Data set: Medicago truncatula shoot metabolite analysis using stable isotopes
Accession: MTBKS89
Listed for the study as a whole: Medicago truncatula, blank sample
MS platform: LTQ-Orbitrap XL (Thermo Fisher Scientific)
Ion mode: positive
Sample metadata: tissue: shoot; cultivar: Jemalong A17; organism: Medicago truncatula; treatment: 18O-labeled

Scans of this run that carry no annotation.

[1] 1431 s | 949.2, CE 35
273.3 -- 18, 325.1 -- 14, 449.2 -- 20, 501.1 -- 12, 771.1 -- 13, 772.3 -- 34,
773.2 -- 100, 930.3 -- 4

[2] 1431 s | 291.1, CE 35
246.2 -- 26, 248.2 -- 5, 274.1 -- 100

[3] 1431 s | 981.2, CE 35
272.9 -- 4, 274.2 -- 13, 276.4 -- 5, 293.4 -- 6, 357.1 -- 24, 358.3 -- 7,
362.6 -- 5, 379.0 -- 5, 449.2 -- 6, 532.9 -- 11, 534.3 -- 9, 535.9 -- 4,
603.5 -- 6, 658.3 -- 4, 697.7 -- 6, 804.5 -- 51, 805.3 -- 100, 806.2 -- 83,
806.9 -- 8, 821.1 -- 7, 858.1 -- 6, 859.5 -- 4, 919.0 -- 6, 931.2 -- 10,
937.4 -- 13, 938.5 -- 26, 949.3 -- 14, 950.5 -- 10, 951.3 -- 6, 957.3 -- 5,
959.9 -- 4, 963.2 -- 20, 964.3 -- 9, 967.4 -- 14

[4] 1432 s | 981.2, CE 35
273.1 -- 12, 357.3 -- 16, 449.2 -- 18, 533.2 -- 20, 625.3 -- 8, 768.4 -- 5,
803.4 -- 20, 804.5 -- 62, 805.1 -- 100, 819.7 -- 5, 821.4 -- 9, 878.1 -- 5,
936.4 -- 5, 937.6 -- 5, 945.1 -- 5, 948.9 -- 6, 962.3 -- 7, 963.2 -- 8

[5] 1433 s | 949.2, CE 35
273.3 -- 16, 325.2 -- 9, 449.2 -- 12, 501.1 -- 11, 625.3 -- 4, 770.9 -- 9,
772.3 -- 38, 773.1 -- 100

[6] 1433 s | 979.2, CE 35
271.2 -- 4, 357.3 -- 7, 515.5 -- 6, 533.5 -- 4, 604.4 -- 8, 609.3 -- 7,
668.6 -- 4, 794.2 -- 5, 802.5 -- 19, 803.1 -- 100, 809.5 -- 8, 814.9 -- 4,
868.4 -- 7, 886.8 -- 11, 911.8 -- 6, 913.4 -- 5, 920.9 -- 7, 934.4 -- 11,
935.5 -- 15, 941.4 -- 6, 945.9 -- 6, 946.6 -- 7, 947.3 -- 17, 959.8 -- 36,
961.2 -- 14

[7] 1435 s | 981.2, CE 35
339.1 -- 5, 357.1 -- 24, 433.4 -- 4, 449.3 -- 15, 533.1 -- 10, 779.7 -- 5,
803.2 -- 12, 804.2 -- 37, 805.1 -- 100, 937.6 -- 4, 948.6 -- 4, 963.2 -- 10

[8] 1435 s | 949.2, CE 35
273.2 -- 13, 325.0 -- 12, 449.1 -- 11, 501.2 -- 10, 770.9 -- 8, 772.5 -- 34,
773.1 -- 100

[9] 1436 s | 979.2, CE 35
273.1 -- 19, 337.4 -- 11, 407.9 -- 12, 433.3 -- 18, 434.3 -- 11, 449.1 -- 25,
495.7 -- 17, 545.3 -- 19, 621.7 -- 12, 622.8 -- 12, 627.0 -- 12, 650.5 -- 12,
701.3 -- 18, 730.7 -- 12, 768.2 -- 16, 788.2 -- 18, 795.5 -- 9, 799.3 -- 10,
801.8 -- 13, 802.7 -- 63, 803.4 -- 78, 869.9 -- 15, 876.2 -- 15, 890.5 -- 15,
904.4 -- 16, 906.0 -- 10, 914.2 -- 22, 916.7 -- 15, 930.4 -- 11, 935.5 -- 30,
936.3 -- 15, 943.6 -- 10, 946.3 -- 19, 947.4 -- 10, 959.6 -- 35, 961.2 -- 100

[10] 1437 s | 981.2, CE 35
273.1 -- 7, 355.3 -- 4, 357.0 -- 14, 449.3 -- 11, 531.1 -- 5, 533.1 -- 11,
803.0 -- 70, 804.2 -- 39, 805.1 -- 100

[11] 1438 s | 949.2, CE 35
273.3 -- 9, 325.2 -- 11, 449.2 -- 8, 501.1 -- 7, 771.3 -- 5, 773.1 -- 100,
930.3 -- 5, 931.4 -- 5

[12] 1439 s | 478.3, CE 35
175.1 -- 81, 193.1 -- 15, 195.2 -- 9, 210.1 -- 18, 230.2 -- 8, 271.3 -- 12,
321.1 -- 24, 343.5 -- 10, 357.3 -- 9, 360.4 -- 17, 361.9 -- 8, 362.9 -- 9,
396.8 -- 11, 408.0 -- 12, 414.5 -- 10, 415.2 -- 43, 416.4 -- 18, 419.5 -- 9,
423.3 -- 13, 432.5 -- 13, 433.4 -- 20, 434.4 -- 13, 440.4 -- 15, 442.2 -- 12,
443.1 -- 15, 446.3 -- 18, 447.3 -- 12, 448.2 -- 9, 457.3 -- 24, 458.3 -- 41,
459.7 -- 100, 460.3 -- 73, 461.4 -- 13, 462.3 -- 11, 467.9 -- 23, 469.6 -- 44

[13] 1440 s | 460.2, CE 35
175.2 -- 100, 321.0 -- 14, 405.3 -- 4, 415.4 -- 5, 416.4 -- 5, 423.2 -- 6,
440.3 -- 4, 442.3 -- 8, 443.3 -- 5

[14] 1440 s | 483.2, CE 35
291.2 -- 28, 463.2 -- 7, 465.2 -- 100

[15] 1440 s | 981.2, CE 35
273.1 -- 9, 357.1 -- 6, 449.2 -- 13, 533.3 -- 14, 629.4 -- 4, 703.5 -- 7,
730.4 -- 4, 802.9 -- 7, 804.3 -- 23, 805.2 -- 100, 917.2 -- 6, 937.2 -- 5,
948.5 -- 10, 956.1 -- 6, 960.5 -- 4, 962.1 -- 11, 962.8 -- 6

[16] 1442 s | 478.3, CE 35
175.1 -- 100, 193.2 -- 24, 195.2 -- 28, 230.3 -- 17, 253.1 -- 17, 282.1 -- 14,
291.3 -- 16, 320.9 -- 25, 326.3 -- 12, 344.6 -- 12, 353.6 -- 11, 360.4 -- 12,
387.3 -- 17, 388.1 -- 16, 391.6 -- 16, 413.3 -- 90, 414.5 -- 25, 415.4 -- 36,
417.4 -- 12, 422.3 -- 19, 425.3 -- 17, 427.2 -- 17, 433.4 -- 29, 434.3 -- 21,
436.1 -- 12, 440.3 -- 17, 442.3 -- 15, 446.3 -- 27, 447.3 -- 11, 457.6 -- 38,
458.5 -- 35, 459.7 -- 73, 460.4 -- 74, 461.5 -- 35, 468.6 -- 36, 469.4 -- 24

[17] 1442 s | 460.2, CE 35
133.1 -- 5, 175.1 -- 100, 249.0 -- 5, 321.0 -- 15, 416.3 -- 5, 423.1 -- 4,
425.1 -- 4, 442.2 -- 13, 443.3 -- 7

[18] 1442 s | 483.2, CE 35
289.1 -- 9, 291.1 -- 32, 463.3 -- 6, 465.2 -- 100

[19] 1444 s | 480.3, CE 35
175.2 -- 100, 195.1 -- 66, 462.3 -- 9

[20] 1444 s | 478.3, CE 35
175.1 -- 100, 193.1 -- 25, 195.3 -- 28, 229.3 -- 8, 230.3 -- 5, 291.3 -- 5,
403.3 -- 5, 413.2 -- 18, 414.1 -- 7, 415.2 -- 5, 417.2 -- 10, 418.4 -- 5,
433.3 -- 8, 434.2 -- 7, 455.8 -- 7, 457.7 -- 5, 458.4 -- 9, 460.1 -- 28,
461.8 -- 10, 468.4 -- 5

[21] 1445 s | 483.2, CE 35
245.2 -- 5, 287.2 -- 8, 289.1 -- 100, 291.2 -- 97, 439.3 -- 9, 463.2 -- 9,
465.2 -- 76

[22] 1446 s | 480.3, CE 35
175.2 -- 100, 176.2 -- 6, 195.1 -- 67, 289.2 -- 4

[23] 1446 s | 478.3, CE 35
175.2 -- 100, 193.1 -- 27, 195.1 -- 40, 291.4 -- 7, 396.3 -- 5, 417.8 -- 5,
434.3 -- 5, 446.5 -- 4, 458.3 -- 6, 459.7 -- 11, 460.4 -- 13, 461.8 -- 9

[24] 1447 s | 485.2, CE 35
247.2 -- 4, 289.1 -- 8, 291.1 -- 100, 441.4 -- 4

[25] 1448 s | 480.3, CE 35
175.2 -- 100, 176.2 -- 5, 195.1 -- 66, 289.1 -- 5

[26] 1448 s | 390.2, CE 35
127.0 -- 17, 189.1 -- 6, 213.0 -- 10, 214.3 -- 5, 215.2 -- 25, 231.0 -- 68,
232.3 -- 9, 233.2 -- 13, 248.3 -- 11, 249.1 -- 25, 266.2 -- 6, 318.5 -- 4,
319.3 -- 10, 335.0 -- 7, 336.3 -- 31, 337.0 -- 100, 353.9 -- 6, 354.9 -- 20

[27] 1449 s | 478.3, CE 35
175.2 -- 100, 193.1 -- 28, 195.1 -- 24, 433.4 -- 5, 434.4 -- 6, 446.3 -- 11,
460.2 -- 11

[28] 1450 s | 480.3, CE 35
175.2 -- 100, 176.2 -- 7, 195.1 -- 66, 289.1 -- 5

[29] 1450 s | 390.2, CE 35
127.0 -- 17, 189.0 -- 8, 213.2 -- 8, 215.1 -- 23, 231.0 -- 62, 232.1 -- 5,
233.1 -- 14, 248.3 -- 11, 249.1 -- 26, 266.1 -- 4, 319.2 -- 13, 335.0 -- 8,
336.2 -- 20, 337.1 -- 100, 353.9 -- 4, 355.0 -- 19

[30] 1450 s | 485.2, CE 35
289.1 -- 9, 291.1 -- 100, 441.4 -- 5

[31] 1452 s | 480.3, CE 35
175.2 -- 100, 176.2 -- 6, 195.1 -- 59, 289.2 -- 4, 459.4 -- 4, 461.2 -- 4,
463.3 -- 5

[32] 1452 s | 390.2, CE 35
127.1 -- 21, 145.1 -- 5, 189.0 -- 11, 213.1 -- 9, 214.2 -- 4, 215.2 -- 37,
231.0 -- 95, 232.1 -- 8, 233.1 -- 23, 248.3 -- 15, 249.1 -- 36, 250.1 -- 5,
251.0 -- 5, 266.1 -- 8, 309.4 -- 5, 319.3 -- 20, 327.2 -- 14, 335.1 -- 10,
336.6 -- 72, 337.2 -- 100, 353.8 -- 7, 355.0 -- 27, 369.2 -- 4, 371.4 -- 5,
372.3 -- 6

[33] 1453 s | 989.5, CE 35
342.5 -- 19, 425.6 -- 27, 429.1 -- 25, 449.4 -- 26, 528.3 -- 22, 541.2 -- 35,
543.1 -- 25, 550.7 -- 21, 623.2 -- 18, 654.8 -- 17, 696.6 -- 36, 700.8 -- 22,
711.4 -- 26, 716.4 -- 19, 717.4 -- 18, 719.2 -- 16, 725.5 -- 21, 739.7 -- 19,
757.5 -- 19, 774.4 -- 53, 776.3 -- 19, 787.3 -- 17, 813.1 -- 35, 826.4 -- 66,
827.2 -- 34, 835.5 -- 24, 849.8 -- 17, 888.7 -- 37, 924.8 -- 55, 941.4 -- 23,
944.5 -- 49, 945.5 -- 100, 957.1 -- 27, 961.7 -- 17, 963.7 -- 39, 971.1 -- 96

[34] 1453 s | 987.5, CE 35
403.7 -- 32, 513.5 -- 53, 514.5 -- 21, 547.5 -- 40, 601.3 -- 24, 602.4 -- 32,
624.9 -- 26, 653.1 -- 25, 665.7 -- 31, 687.9 -- 20, 701.2 -- 32, 712.4 -- 31,
715.3 -- 19, 762.5 -- 39, 793.0 -- 34, 793.7 -- 19, 796.4 -- 25, 809.1 -- 41,
810.9 -- 33, 813.7 -- 34, 823.2 -- 23, 825.0 -- 30, 850.5 -- 19, 855.5 -- 44,
858.3 -- 32, 866.3 -- 22, 883.1 -- 17, 904.2 -- 27, 923.9 -- 33, 925.2 -- 21,
930.9 -- 27, 943.6 -- 41, 955.4 -- 20, 968.7 -- 53, 969.4 -- 100, 978.0 -- 50

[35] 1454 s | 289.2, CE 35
235.2 -- 7, 253.1 -- 100, 270.5 -- 6, 271.1 -- 41

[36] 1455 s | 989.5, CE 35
311.0 -- 15, 412.3 -- 17, 424.9 -- 19, 541.2 -- 29, 549.3 -- 28, 603.9 -- 19,
665.3 -- 16, 666.1 -- 24, 679.5 -- 13, 688.2 -- 13, 701.0 -- 33, 701.6 -- 19,
710.6 -- 17, 716.3 -- 15, 717.3 -- 11, 718.0 -- 13, 730.0 -- 23, 766.9 -- 19,
789.5 -- 17, 791.1 -- 31, 827.0 -- 18, 834.0 -- 13, 859.5 -- 14, 865.6 -- 28,
885.4 -- 37, 897.4 -- 16, 904.4 -- 28, 914.5 -- 13, 921.5 -- 24, 943.4 -- 33,
944.4 -- 25, 945.5 -- 55, 950.6 -- 14, 957.3 -- 40, 971.4 -- 100, 972.6 -- 26

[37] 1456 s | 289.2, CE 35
235.1 -- 6, 253.1 -- 100, 271.0 -- 44

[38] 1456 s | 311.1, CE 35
249.3 -- 100, 251.2 -- 19, 292.5 -- 4, 293.2 -- 51

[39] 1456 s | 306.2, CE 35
289.0 -- 100

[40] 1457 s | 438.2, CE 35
135.1 -- 24, 137.1 -- 12, 261.1 -- 9, 279.1 -- 7, 299.2 -- 5, 317.1 -- 28,
365.2 -- 17, 382.6 -- 5, 383.2 -- 41, 392.2 -- 6, 401.1 -- 100, 403.3 -- 5,
417.9 -- 8, 419.5 -- 5, 420.2 -- 7
